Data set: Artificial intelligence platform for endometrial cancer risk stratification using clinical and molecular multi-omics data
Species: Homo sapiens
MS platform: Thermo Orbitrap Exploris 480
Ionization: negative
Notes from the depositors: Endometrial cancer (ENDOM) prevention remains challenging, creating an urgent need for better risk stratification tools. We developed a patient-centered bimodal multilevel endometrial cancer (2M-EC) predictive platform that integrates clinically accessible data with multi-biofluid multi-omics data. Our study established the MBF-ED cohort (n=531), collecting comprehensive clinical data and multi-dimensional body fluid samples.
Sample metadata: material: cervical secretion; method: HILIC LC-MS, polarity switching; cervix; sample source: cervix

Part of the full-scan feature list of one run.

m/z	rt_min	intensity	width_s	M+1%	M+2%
296.104	2.91	6.0e5	3	-	-
284.089	2.91	4.9e5	11	-	-
268.013	2.91	4.2e5	3	-	-
443.171	2.91	4.0e5	7	-	-
330.481	2.91	3.8e5	11	-	-
401.049	2.91	3.4e5	5	-	-
772.512	2.91	3.1e5	5	-	-
245.096	2.92	2.4e6	3	-	-
195.811	2.92	1.6e6	15	-	-
162.839	2.92	1.4e6	5	-	-
299.143	2.92	1.2e6	5	-	-
343.044	2.92	8.9e5	16	-	-
838.006	2.92	7.7e5	16	-	-
140.986	2.92	6.7e5	27	-	-
282.088	2.92	6.2e5	3	-	-
326.154	2.92	6.1e5	5	-	-
199.109	2.92	5.5e5	6	-	-
538.419	2.92	5.3e5	15	-	-
187.098	2.92	4.3e5	9	-	-
259.059	2.92	4.1e5	5	-	-
945.010	2.92	3.9e5	11	-	-
156.981	2.92	3.8e5	33	-	-
327.049	2.92	2.9e5	5	-	-
461.327	2.92	2.6e5	5	-	-
490.362	2.92	2.6e5	5	-	-
197.808	2.93	2.6e6	8	-	-
102.020	2.93	2.3e6	19	-	-
160.842	2.93	1.4e6	5	-	-
199.805	2.93	1.4e6	7	-	-
223.134	2.93	1.1e6	3	-	-
186.096	2.93	9.4e5	5	-	-
148.028	2.93	8.8e5	4	-	-
454.275	2.93	7.0e5	7	-	-
211.109	2.93	7.0e5	5	-	-
253.072	2.93	6.6e5	4	-	-
197.973	2.93	6.0e5	28	-	-
247.072	2.93	4.7e5	15	-	-
399.250	2.93	4.1e5	11	-	-
164.836	2.93	3.8e5	9	-	-
481.353	2.93	3.6e5	3	-	-
166.984	2.93	3.0e5	7	-	-
329.233	2.94	3.2e6	7	24	-
136.028	2.94	2.8e6	7	-	-
153.001	2.94	2.6e6	5	-	-
291.135	2.94	2.5e6	4	-	-
357.185	2.94	2.4e6	8	20	-
305.151	2.94	1.5e6	5	-	-
568.408	2.94	1.4e6	5	29	-
252.018	2.94	1.3e6	9	-	-
209.046	2.94	1.2e6	3	-	-
289.122	2.94	1.1e6	5	-	-
308.187	2.94	9.3e5	8	-	-
273.055	2.94	7.5e5	4	-	-
145.014	2.94	7.1e5	24	-	-
372.070	2.94	5.1e5	32	-	-
161.036	2.94	4.8e5	42	-	-
484.327	2.94	4.1e5	5	-	-
358.224	2.94	4.0e5	15	-	-
130.087	2.94	3.9e5	4	-	-
215.092	2.94	3.7e5	5	-	-
234.008	2.94	3.6e5	12	-	-
345.041	2.94	3.6e5	9	-	-
212.093	2.94	3.4e5	27	-	-
158.082	2.94	2.8e5	6	-	-
219.175	2.94	2.5e5	7	-	-
225.125	2.94	2.4e5	5	-	-
309.171	2.95	3.1e6	11	20	-
243.135	2.95	2.8e6	3	-	-
214.145	2.95	2.2e6	5	-	-
243.027	2.95	1.8e6	5	-	-
215.014	2.95	1.7e6	8	-	-
161.009	2.95	1.7e6	3	-	-
255.117	2.95	1.6e6	5	-	-
293.176	2.95	1.6e6	9	-	-
226.996	2.95	1.3e6	8	-	-
537.416	2.95	1.3e6	22	-	-
197.045	2.95	1.3e6	5	-	-
296.008	2.95	1.3e6	10	-	-
303.138	2.95	1.2e6	5	-	-
124.007	2.95	1.2e6	4	-	-
316.130	2.95	1.2e6	4	-	-
221.155	2.95	9.4e5	8	-	-
213.088	2.95	9.2e5	14	-	-
257.114	2.95	9.1e5	7	-	-
271.166	2.95	8.8e5	13	-	-
144.030	2.95	8.8e5	9	-	-
223.049	2.95	8.7e5	9	-	-
218.082	2.95	7.4e5	9	-	-
245.025	2.95	7.3e5	6	-	-
170.024	2.95	7.3e5	5	-	-
81.953	2.95	7.1e5	4	-	-
539.431	2.95	6.7e5	7	-	-
93.973	2.95	6.5e5	4	-	-
261.055	2.95	6.3e5	5	-	-
116.035	2.95	6.0e5	12	-	-
298.024	2.95	6.0e5	5	-	-
242.176	2.95	5.9e5	5	-	-
219.078	2.95	5.6e5	13	-	-
489.358	2.95	5.4e5	10	-	-
188.056	2.95	5.2e5	7	-	-
